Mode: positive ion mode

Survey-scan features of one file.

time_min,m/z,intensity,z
1.91,93.070,1.0e4,1
1.91,77.038,8.3e3,-
1.91,286.574,6.5e3,-
1.91,272.021,5.0e3,-
1.91,352.000,4.9e3,-
1.91,266.010,3.6e3,-
1.91,556.170,3.2e3,1
1.91,107.048,3.1e3,-
1.91,318.014,2.7e3,-
1.91,654.094,2.6e3,-
1.92,391.093,7.3e3,-
1.92,251.045,6.9e3,-
1.92,310.178,4.5e3,1
1.92,377.052,3.3e3,-
1.92,393.028,2.9e3,-
1.92,439.596,3.1e3,-
1.93,279.096,7.4e3,-
1.93,573.143,6.0e3,1
1.93,305.929,3.7e3,-
1.93,306.050,5.5e3,-
1.93,462.102,3.4e3,-
1.93,414.272,2.7e3,-
1.94,336.071,8.7e3,-
1.94,207.640,2.9e3,-
1.94,177.063,2.9e3,-
1.94,472.283,4.4e3,2
1.94,440.090,3.1e3,2
1.95,236.073,7.2e3,-
1.95,483.273,5.4e3,2
1.95,322.230,4.9e3,2
1.96,401.214,4.3e3,-
1.96,480.256,9.1e3,-
1.96,240.102,8.0e3,-
1.96,262.083,3.3e3,-
1.96,254.997,2.9e3,-
1.97,250.093,9.8e3,-
1.97,412.247,2.9e3,-
1.97,488.235,2.0e4,1
1.97,342.166,1.6e4,1
1.97,263.596,5.2e3,2
1.98,220.026,8.1e3,-
1.98,310.129,5.3e3,1
1.98,305.085,6.2e3,1
1.99,279.092,6.4e3,-
1.99,408.223,3.7e3,2
1.99,465.706,3.5e3,2
1.99,204.045,3.4e3,-
1.99,271.916,3.2e3,-
1.99,195.960,3.0e3,-
1.99,371.541,2.8e3,3
1.99,534.216,2.6e3,2
1.99,509.220,2.9e3,2
2.00,370.206,4.3e3,3
2.00,258.979,2.7e3,-
2.01,386.193,8.7e3,3
2.01,274.968,4.3e3,-
2.01,546.804,9.4e3,2
2.01,134.117,8.2e3,-
2.01,272.936,6.2e3,-
2.01,377.524,4.3e3,3
2.01,578.784,4.1e3,2
2.01,565.780,2.9e3,2
2.02,88.954,2.3e4,-
2.02,198.941,1.4e4,-
2.02,318.879,1.1e4,-
2.02,88.023,8.6e3,-
2.02,231.909,8.4e3,-
2.02,350.834,7.2e3,-
2.02,100.112,5.9e3,-
2.02,77.038,4.8e3,-
2.02,458.859,4.1e3,-
2.02,216.951,3.3e3,-
2.02,86.097,3.1e3,-
2.02,220.023,7.8e3,-
2.02,381.702,6.9e3,-
2.02,374.877,4.1e3,3
2.02,252.110,2.7e3,-
2.03,182.985,3.5e3,-
2.04,326.145,4.3e3,-
2.04,165.046,4.3e3,-
2.04,420.209,2.9e3,1
2.04,218.977,2.8e3,-
2.04,186.036,3.3e3,-
2.05,202.014,7.1e3,-
2.05,390.189,2.9e3,1
2.06,472.241,7.0e3,1
2.06,273.061,5.1e3,-
2.06,247.128,3.6e3,-
2.06,137.044,3.3e3,-
2.06,185.022,1.5e4,-
2.06,258.130,3.6e3,-
2.06,137.047,3.2e3,-
2.07,311.125,3.5e3,-
2.07,276.181,2.7e3,-
2.08,257.975,1.3e4,-
2.08,279.092,6.7e3,-
2.08,282.903,3.2e3,1
2.08,295.128,2.9e3,-
2.08,308.956,2.7e3,-
2.08,360.201,9.6e3,3
2.08,220.023,7.4e3,-
2.08,147.989,2.7e3,-
2.09,274.968,4.5e3,-
2.09,318.165,2.7e3,-
2.09,469.722,2.9e3,2
2.09,218.974,2.8e3,-
2.10,403.716,2.8e3,-
2.10,433.225,2.7e3,-
2.11,221.656,4.0e3,2
2.11,242.100,9.4e3,-
2.11,195.123,9.2e3,-
2.11,233.077,6.3e3,-
2.11,317.101,3.7e3,-
2.11,299.091,3.4e3,-
2.11,221.653,3.3e3,2
2.11,201.130,3.0e3,-
2.11,150.049,3.0e3,-
2.11,383.025,3.0e3,-
2.13,367.704,4.4e3,2
2.13,367.956,3.5e3,-
2.13,282.907,2.9e3,-
2.14,239.966,7.0e3,-
2.14,252.074,4.3e3,-
2.14,489.936,3.9e3,3
2.15,384.114,2.2e4,1
2.15,424.193,3.6e3,2
2.15,300.689,2.8e3,2
2.15,456.246,2.8e3,-
2.16,247.128,1.7e4,-
2.16,450.262,7.8e3,2
2.16,118.122,7.3e3,1
2.16,345.250,3.7e3,-
2.16,201.123,3.5e3,-
2.16,218.977,2.8e3,-
2.16,461.252,2.6e3,2
2.17,347.192,2.7e3,-
2.17,173.929,2.7e3,-
2.17,274.965,4.4e3,-
2.17,453.195,2.9e3,-
2.18,330.168,3.8e3,-
2.18,431.529,3.4e3,3
2.19,408.881,1.7e4,3
2.19,489.267,5.1e3,2
2.19,612.819,4.6e3,2
2.19,419.213,3.8e3,3
2.19,421.532,3.3e3,3
2.19,519.233,2.9e3,2
2.19,508.240,2.7e3,2
2.20,139.018,1.4e4,-
2.20,207.111,8.1e3,-
2.20,543.621,6.1e3,3
2.20,410.725,5.5e3,2
2.20,302.413,3.2e3,-
2.20,236.992,2.9e3,-
2.20,407.969,2.6e3,2
2.20,201.044,4.3e3,-
2.21,361.171,2.7e3,-
2.21,241.995,2.7e3,-
2.22,403.551,4.6e3,3
2.22,482.756,4.1e3,1
2.22,334.161,3.5e3,-
2.22,230.890,3.1e3,-
2.23,228.100,9.6e3,2
2.23,254.135,6.2e3,-
2.23,173.081,4.4e3,-
2.23,439.226,3.6e3,-
2.23,195.063,3.4e3,-
2.23,237.106,3.0e3,-
2.23,513.795,2.9e3,2
2.23,258.130,3.6e3,-
2.23,218.977,2.7e3,-
2.24,554.298,1.1e4,3
2.24,365.211,6.0e3,2
2.24,415.978,3.8e3,2
2.24,411.722,3.8e3,-
2.24,411.475,3.2e3,2
2.24,585.292,3.0e3,-
2.24,302.195,2.2e4,1
2.24,485.358,1.2e4,1
2.25,621.760,5.7e3,2
2.26,70.013,6.0e3,-
2.26,588.787,4.0e3,2
2.26,424.225,3.9e3,3
2.26,380.208,4.5e3,2
2.26,391.227,3.6e3,3
2.27,272.933,7.7e3,-
2.27,229.152,3.8e3,-
2.27,602.306,2.9e3,3
2.27,364.716,3.3e3,-
2.27,296.133,2.9e3,-
2.28,400.228,4.4e3,-
2.28,460.719,2.7e3,2
2.28,553.951,8.7e3,3
2.28,218.974,2.6e3,-
2.28,467.240,2.6e3,3
2.29,523.682,4.0e3,-
2.29,282.907,3.3e3,-
2.29,523.881,3.3e3,-
2.29,523.480,3.1e3,-
2.29,326.427,2.6e3,-
